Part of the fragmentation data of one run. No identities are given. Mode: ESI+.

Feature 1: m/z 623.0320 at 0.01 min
269.9388 | 4
289.9451 | 8
290.9281 | 4
331.9561 | 12
351.9625 | 9
353.9581 | 6
373.9684 | 4
393.9731 | 23
413.9793 | 15
415.9756 | 13
455.9908 | 19
457.9868 | 6
475.9973 | 23
477.9928 | 39
478.9919 | 5
540.0106 | 100
541.0134 | 11
558.0217 | 32
559.0259 | 4
623.0367 | 97

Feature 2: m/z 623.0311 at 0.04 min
269.9355 | 4
287.9464 | 4
289.9430 | 7
291.9381 | 4
331.9536 | 12
351.9585 | 9
353.9540 | 5
373.9643 | 5
393.9693 | 21
395.9670 | 5
413.9769 | 15
415.9716 | 15
455.9881 | 21
457.9839 | 6
475.9925 | 22
477.9904 | 41
478.9864 | 5
540.0074 | 100
541.0090 | 13
558.0173 | 34
559.0186 | 4
623.0323 | 91

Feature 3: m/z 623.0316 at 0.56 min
269.9368 | 4
287.9463 | 4
289.9424 | 6
329.9578 | 4
331.9532 | 9
351.9604 | 8
353.9554 | 4
393.9702 | 22
413.9770 | 15
415.9726 | 13
455.9873 | 21
457.9844 | 6
475.9920 | 22
477.9901 | 38
540.0065 | 100
541.0093 | 11
558.0169 | 31
623.0323 | 90

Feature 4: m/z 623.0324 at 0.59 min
125.9919 | 4
269.9370 | 4
287.9473 | 4
289.9428 | 7
290.9280 | 4
291.9391 | 4
331.9546 | 12
351.9605 | 9
353.9553 | 6
373.9633 | 4
393.9704 | 22
413.9771 | 15
415.9717 | 14
455.9886 | 20
457.9823 | 6
475.9944 | 22
477.9896 | 37
478.9858 | 4
540.0050 | 99
541.0058 | 13
558.0164 | 35
559.0205 | 4
623.0294 | 100

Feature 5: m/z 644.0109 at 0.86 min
129.1012 | 5
177.0617 | 30
191.0752 | 55
200.0421 | 8
207.0498 | 6
226.9509 | 6
306.1073 | 7
327.0572 | 15
345.1463 | 14
414.0793 | 7
438.1180 | 8
449.1142 | 5
474.2076 | 6
623.9821 | 5
644.0112 | 100

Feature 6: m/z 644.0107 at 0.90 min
129.1009 | 6
158.9643 | 46
166.9253 | 8
177.0596 | 32
178.0647 | 6
191.0785 | 35
200.0416 | 16
200.9568 | 6
207.0468 | 10
226.9505 | 78
227.9565 | 7
232.9067 | 24
242.9252 | 27
245.0432 | 6
290.0124 | 6
307.0154 | 7
313.0359 | 7
327.0537 | 8
347.1398 | 7
362.9384 | 8
373.1620 | 10
395.0483 | 6
438.0890 | 7
464.2003 | 6
550.1306 | 6
644.0081 | 100

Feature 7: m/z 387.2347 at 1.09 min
118.0853 | 39
210.1255 | 7
211.1073 | 60
212.1108 | 7
253.1293 | 5
270.1560 | 100
271.1577 | 12

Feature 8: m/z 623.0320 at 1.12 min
269.9373 | 4
289.9417 | 5
291.9402 | 4
329.9586 | 4
331.9546 | 11
333.9478 | 5
351.9600 | 8
353.9580 | 4
393.9706 | 21
413.9764 | 13
415.9754 | 14
455.9879 | 17
457.9830 | 7
475.9955 | 19
477.9913 | 39
540.0079 | 95
541.0115 | 10
558.0192 | 30
559.0250 | 5
623.0353 | 100

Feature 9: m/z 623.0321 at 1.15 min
289.9447 | 7
290.9288 | 5
329.9602 | 4
331.9537 | 12
351.9600 | 8
353.9577 | 5
373.9660 | 4
393.9717 | 19
413.9781 | 12
415.9745 | 14
455.9872 | 17
457.9824 | 7
475.9933 | 21
477.9901 | 34
478.9911 | 4
540.0074 | 99
541.0098 | 10
558.0178 | 32
559.0198 | 4
623.0330 | 100

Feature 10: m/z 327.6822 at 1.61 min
110.0727 | 100
111.0784 | 5
127.0905 | 6
128.0943 | 5
129.1016 | 9
138.0668 | 7
140.0773 | 10
156.0749 | 10
166.0565 | 11
168.0668 | 5
169.1331 | 12
170.0606 | 9
182.0749 | 8
191.0837 | 5
194.0883 | 5
209.1049 | 20
211.1445 | 5
213.1274 | 10
225.0989 | 6
227.1127 | 77
228.1204 | 16
232.1328 | 5
237.0995 | 6
239.0832 | 7
241.1176 | 15
245.1403 | 5
251.1534 | 10
253.1738 | 5
257.1627 | 5
258.1444 | 8
272.1639 | 10
281.1103 | 6
283.1448 | 5
297.0875 | 6
298.1378 | 8
308.1687 | 7

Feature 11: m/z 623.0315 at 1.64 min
269.9364 | 4
289.9421 | 7
331.9534 | 11
351.9593 | 7
353.9536 | 4
393.9713 | 19
413.9784 | 13
415.9720 | 13
455.9871 | 19
457.9835 | 6
475.9926 | 23
477.9898 | 40
478.9891 | 5
540.0069 | 100
541.0089 | 12
558.0170 | 33
623.0322 | 100

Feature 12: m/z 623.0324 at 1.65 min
269.9383 | 4
289.9437 | 6
291.9393 | 5
331.9531 | 9
351.9615 | 8
353.9554 | 4
373.9676 | 4
393.9724 | 19
395.9671 | 4
413.9776 | 13
415.9731 | 14
455.9879 | 17
457.9822 | 5
475.9941 | 17
477.9902 | 36
478.9882 | 4
540.0074 | 95
541.0100 | 13
558.0178 | 33
559.0206 | 4
623.0334 | 100

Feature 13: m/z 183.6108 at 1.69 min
95.0510 | 5
97.9704 | 5
110.0719 | 100
111.0734 | 14
119.0505 | 11
123.0422 | 4
131.9777 | 9
136.0760 | 32
147.0448 | 9
156.0789 | 5

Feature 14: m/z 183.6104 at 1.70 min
110.0715 | 100
111.0741 | 7
113.9641 | 5
114.0562 | 11
116.0708 | 6
116.9728 | 9
123.0436 | 5
131.9745 | 8
136.0765 | 7
147.0412 | 5
156.0769 | 8

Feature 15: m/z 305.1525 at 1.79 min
104.0530 | 6
110.0714 | 5
110.0964 | 5
118.0848 | 4
133.0639 | 4
136.0744 | 26
155.1161 | 6
166.0685 | 6
171.0786 | 4
171.1069 | 5
172.1117 | 5
180.0728 | 5
185.0922 | 10
186.0969 | 4
197.1043 | 5
201.1308 | 7
203.1020 | 11
209.1042 | 16
210.0251 | 4
217.1346 | 5
226.9004 | 5
227.1124 | 100
228.1167 | 12
236.0665 | 4
244.1379 | 38
245.1347 | 7
254.1601 | 5
263.9055 | 8
275.1518 | 6

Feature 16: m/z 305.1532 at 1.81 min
105.0624 | 9
110.0703 | 8
112.0768 | 5
113.0714 | 6
120.0741 | 8
136.0766 | 42
142.1023 | 5
145.1021 | 6
155.1201 | 10
166.0883 | 5
167.0837 | 6
171.0171 | 6
173.1259 | 5
175.1248 | 5
187.1023 | 6
199.1139 | 5
201.1221 | 14
202.1183 | 18
203.1050 | 14
205.0277 | 5
209.1025 | 11
214.1343 | 7
216.1440 | 6
223.9815 | 5
224.0793 | 6
227.1155 | 87
228.1151 | 21
229.1247 | 8
232.1350 | 5
244.1423 | 100
245.1451 | 19
247.0932 | 9
251.1130 | 5
303.1250 | 5

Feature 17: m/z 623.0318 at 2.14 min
287.9492 | 4
289.9442 | 7
290.9279 | 5
291.9394 | 4
331.9543 | 10
351.9594 | 9
353.9566 | 5
393.9706 | 21
413.9768 | 16
415.9738 | 12
455.9876 | 20
457.9842 | 6
475.9940 | 22
477.9901 | 41
540.0067 | 100
541.0092 | 13
558.0178 | 32
623.0317 | 86

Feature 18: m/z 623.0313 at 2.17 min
269.9367 | 4
289.9435 | 7
329.9585 | 4
331.9545 | 12
351.9586 | 8
353.9556 | 5
373.9615 | 5
393.9701 | 23
395.9674 | 5
413.9764 | 12
415.9729 | 12
455.9888 | 19
457.9830 | 6
475.9934 | 24
477.9893 | 41
478.9865 | 4
540.0062 | 100
541.0075 | 12
558.0168 | 33
559.0174 | 4
623.0316 | 98

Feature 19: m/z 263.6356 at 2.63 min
96.0801 | 6
102.0558 | 15
108.0613 | 6
110.0721 | 100
111.0680 | 11
120.0788 | 9
136.0832 | 15
137.0574 | 5
143.1226 | 11
156.0839 | 7
169.1380 | 6
181.1112 | 13
184.1159 | 6
190.0345 | 5
190.9743 | 6
199.0838 | 6
204.1258 | 5
206.9524 | 5
209.1032 | 21
223.1570 | 13
227.1142 | 69
228.1188 | 8
238.0197 | 5
244.1629 | 16
251.1498 | 9
261.1191 | 7

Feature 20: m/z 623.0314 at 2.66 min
287.9454 | 4
289.9424 | 5
290.9271 | 4
311.9453 | 4
331.9533 | 11
333.9516 | 5
351.9579 | 8
353.9551 | 4
393.9713 | 23
413.9764 | 14
415.9716 | 14
455.9877 | 21
457.9841 | 6
475.9934 | 24
477.9888 | 41
478.9880 | 4
540.0047 | 100
541.0067 | 12
558.0159 | 35
559.0185 | 5
623.0316 | 92

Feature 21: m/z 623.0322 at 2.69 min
287.9475 | 5
289.9442 | 6
290.9284 | 5
291.9402 | 5
331.9549 | 13
351.9614 | 9
353.9564 | 5
373.9651 | 5
393.9719 | 22
395.9682 | 4
413.9775 | 14
415.9721 | 17
455.9891 | 20
457.9861 | 6
475.9942 | 24
477.9895 | 41
478.9889 | 5
540.0054 | 100
541.0077 | 11
558.0181 | 33
623.0314 | 98

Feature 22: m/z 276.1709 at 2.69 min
112.0773 | 8
118.9406 | 5
120.0809 | 75
121.0828 | 14
129.1066 | 15
130.0640 | 8
136.0793 | 6
140.0821 | 5
146.0616 | 11
147.0924 | 13
157.0765 | 7
163.0868 | 5
168.0865 | 11
171.0712 | 9
175.0877 | 90
175.1186 | 7
176.0893 | 10
181.0853 | 9
186.1269 | 53
187.1248 | 6
196.0067 | 6
202.9659 | 9
203.0824 | 33
204.0950 | 6
214.1262 | 9
216.0755 | 6
222.9496 | 8
225.1063 | 6
231.1508 | 58
232.1431 | 6
233.1278 | 6
242.1109 | 6
259.1432 | 100
260.1471 | 14
261.1558 | 9
276.1690 | 18

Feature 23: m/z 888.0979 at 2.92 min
203.0790 | 10
267.0773 | 100
268.0806 | 10
269.0728 | 5

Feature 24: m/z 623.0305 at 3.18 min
289.9442 | 6
291.9383 | 5
329.9604 | 5
331.9542 | 12
351.9603 | 9
353.9560 | 4
373.9668 | 4
393.9708 | 21
395.9681 | 4
413.9776 | 14
415.9738 | 13
455.9872 | 22
457.9816 | 5
475.9941 | 22
477.9903 | 36
540.0071 | 100
541.0093 | 13
558.0175 | 34
559.0208 | 5
623.0327 | 92

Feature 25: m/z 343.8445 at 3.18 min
110.0718 | 100
111.0768 | 17
115.0834 | 7
116.0697 | 8
129.0997 | 20
130.0834 | 13
136.0730 | 11
138.0630 | 8
141.1016 | 8
147.1136 | 35
149.0246 | 7
155.0909 | 14
168.1264 | 7
181.1033 | 8
182.1101 | 6
195.1098 | 7
198.1243 | 7
200.1857 | 6
203.1585 | 7
217.1335 | 27
226.1566 | 13
227.1421 | 13
231.1231 | 13
240.1332 | 17
244.1642 | 67
245.0873 | 9
245.1233 | 11
245.1685 | 14
249.1292 | 12
266.1584 | 21
270.9956 | 8
278.0970 | 7
296.1599 | 7
313.1869 | 12
341.1819 | 20
342.1865 | 7

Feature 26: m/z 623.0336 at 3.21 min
287.9486 | 5
289.9438 | 7
329.9572 | 4
331.9543 | 12
333.9514 | 5
351.9607 | 9
353.9555 | 5
373.9657 | 4
393.9711 | 20
413.9775 | 16
415.9723 | 15
455.9876 | 22
457.9835 | 7
475.9946 | 22
477.9901 | 39
478.9888 | 6
540.0063 | 100
541.0093 | 12
558.0175 | 35
623.0318 | 98

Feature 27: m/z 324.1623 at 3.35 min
110.0699 | 9
112.0867 | 7
178.0916 | 7
183.1235 | 7
183.1492 | 8
195.0770 | 4
200.1442 | 6
213.0851 | 7
229.1541 | 10
254.1245 | 6
255.1111 | 9
271.1536 | 10
272.1366 | 100
273.1367 | 21
275.1417 | 4
310.1515 | 5

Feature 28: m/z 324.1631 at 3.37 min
183.1281 | 8
183.1491 | 12
195.0761 | 6
199.0687 | 5
200.1507 | 9
210.0879 | 5
213.0853 | 9
227.1118 | 4
229.1543 | 12
255.1086 | 5
271.1484 | 9
272.1350 | 100
273.1405 | 18

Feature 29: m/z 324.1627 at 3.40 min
112.0866 | 5
183.1488 | 9
200.1505 | 8
213.0873 | 9
229.1559 | 12
255.1062 | 4
271.1521 | 5
272.1349 | 100
273.1384 | 14

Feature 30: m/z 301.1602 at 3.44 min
217.1333 | 22
244.1435 | 4
245.1268 | 100
287.1472 | 11

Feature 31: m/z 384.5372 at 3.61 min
101.0718 | 17
110.0717 | 92
136.0719 | 11
155.0916 | 49
166.0556 | 8
175.0942 | 7
181.0932 | 8
182.0812 | 10
183.1500 | 19
199.1052 | 19
207.1233 | 26
209.0943 | 7
217.1197 | 37
221.1067 | 11
226.1166 | 8
228.1126 | 7
235.1195 | 52
236.1229 | 7
237.1311 | 11
248.1175 | 9
249.0998 | 21
252.1492 | 9
253.1637 | 7
259.1367 | 8
266.1266 | 100
267.1312 | 13
288.2002 | 9
296.1654 | 19
297.1628 | 7
300.1416 | 7
314.1721 | 11
315.1498 | 12
318.1542 | 7
322.1653 | 8
345.1655 | 11
363.1785 | 43

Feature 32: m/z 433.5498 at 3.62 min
101.0706 | 21
110.0713 | 35
166.0616 | 9
173.0898 | 10
183.1477 | 30
193.1084 | 12
199.1068 | 22
207.1240 | 17
209.0902 | 10
211.1429 | 10
214.1205 | 9
215.1380 | 9
217.1172 | 100
218.1192 | 13
221.1013 | 54
235.1199 | 18
252.1680 | 13
266.1245 | 22
276.1110 | 11
278.1462 | 9
285.1002 | 59
296.1590 | 35
310.1416 | 28
314.1688 | 31
324.1364 | 13
332.6506 | 18
349.1612 | 19
363.1765 | 27
364.1802 | 9
374.1737 | 18
388.1685 | 70
388.6692 | 17
391.1710 | 17
413.1577 | 62
414.1633 | 16
416.2220 | 15

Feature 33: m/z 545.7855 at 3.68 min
120.0812 | 5
127.0853 | 18
129.1015 | 6
155.0812 | 35
156.0847 | 7
159.0798 | 4
169.1326 | 17
171.0736 | 14
185.0913 | 6
203.1025 | 100
204.1039 | 7
230.1065 | 6
242.1136 | 24
244.1290 | 6
244.1607 | 4
260.1226 | 70
261.1243 | 7
268.1310 | 7
311.1841 | 7
366.6922 | 6
368.2014 | 5
373.1729 | 32
374.1756 | 12
375.1486 | 8
456.2417 | 4
545.7826 | 6

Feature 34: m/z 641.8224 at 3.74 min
195.1115 | 4
217.1189 | 32
235.1191 | 6
269.1075 | 16
314.1709 | 100
315.1773 | 17
363.1763 | 8
380.1737 | 4
391.1751 | 4
397.1645 | 16
398.1738 | 4
573.3159 | 8
631.2837 | 5

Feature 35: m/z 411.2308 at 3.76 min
116.0717 | 7
136.0748 | 7
171.1488 | 9
185.1646 | 17
203.1026 | 27
213.1237 | 100
214.1267 | 10
227.1138 | 23
244.1385 | 14
275.1481 | 5
340.2028 | 4
357.2250 | 5
366.1651 | 5
407.2045 | 4

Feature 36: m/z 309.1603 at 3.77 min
102.0387 | 6
110.0687 | 10
120.0796 | 10
129.1027 | 5
147.1109 | 4
171.0577 | 36
175.1167 | 5
177.0979 | 4
181.0948 | 7
199.0537 | 18
217.1310 | 5
227.0835 | 100
228.0880 | 13
229.0839 | 5
244.1651 | 18

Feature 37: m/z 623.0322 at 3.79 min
289.9435 | 6
331.9540 | 10
351.9587 | 7
373.9624 | 4
393.9690 | 21
413.9758 | 13
415.9708 | 11
455.9849 | 18
457.9802 | 5
475.9915 | 18
477.9886 | 37
540.0049 | 100
541.0079 | 11
558.0153 | 30
623.0301 | 97

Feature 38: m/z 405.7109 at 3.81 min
119.0484 | 7
129.1023 | 10
130.0515 | 5
136.0754 | 100
137.0794 | 10
147.0430 | 13
147.0770 | 19
181.0971 | 14
227.1033 | 15
239.1503 | 10
240.1341 | 10
241.1354 | 4
244.1288 | 77
245.1306 | 14
292.1291 | 6
304.1665 | 6
369.1931 | 4
387.2023 | 6
391.1973 | 10

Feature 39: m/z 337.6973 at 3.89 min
110.0701 | 19
116.0701 | 66
120.0798 | 22
129.1012 | 55
136.0751 | 100
137.0777 | 15
155.1151 | 12
169.1050 | 19
169.1358 | 10
171.0680 | 11
175.1180 | 10
181.1319 | 50
182.1298 | 17
183.1136 | 10
183.1483 | 27
185.0939 | 9
188.0756 | 10
197.1055 | 22
200.1418 | 19
214.1303 | 23
215.1158 | 9
219.1485 | 17
227.1166 | 9
233.1292 | 28
234.1295 | 10
235.1169 | 11
247.1411 | 13
261.1224 | 13
264.1740 | 11
271.2116 | 15
281.1944 | 22
282.1979 | 15
299.2095 | 73
302.1626 | 9
332.1671 | 11
335.2036 | 10

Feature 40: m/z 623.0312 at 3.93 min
287.9477 | 5
289.9427 | 5
291.9402 | 4
331.9526 | 13
333.9492 | 4
351.9608 | 8
353.9584 | 4
393.9701 | 17
395.9685 | 4
413.9759 | 14
415.9723 | 12
455.9889 | 16
457.9857 | 7
475.9947 | 20
477.9901 | 37
478.9896 | 4
540.0065 | 94
541.0085 | 11
558.0171 | 35
559.0199 | 4
623.0335 | 100

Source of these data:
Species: Staphylococcus aureus
Instrument: maXis
This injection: strain: JE2; setting: anaerobic; treatment: monoculture; method: C18 reversed phase, maXis Q-TOF, ESI positive; extract: methanol-water (4:1); material: culture XAD16 extract; medium: BHI with XAD16
Project: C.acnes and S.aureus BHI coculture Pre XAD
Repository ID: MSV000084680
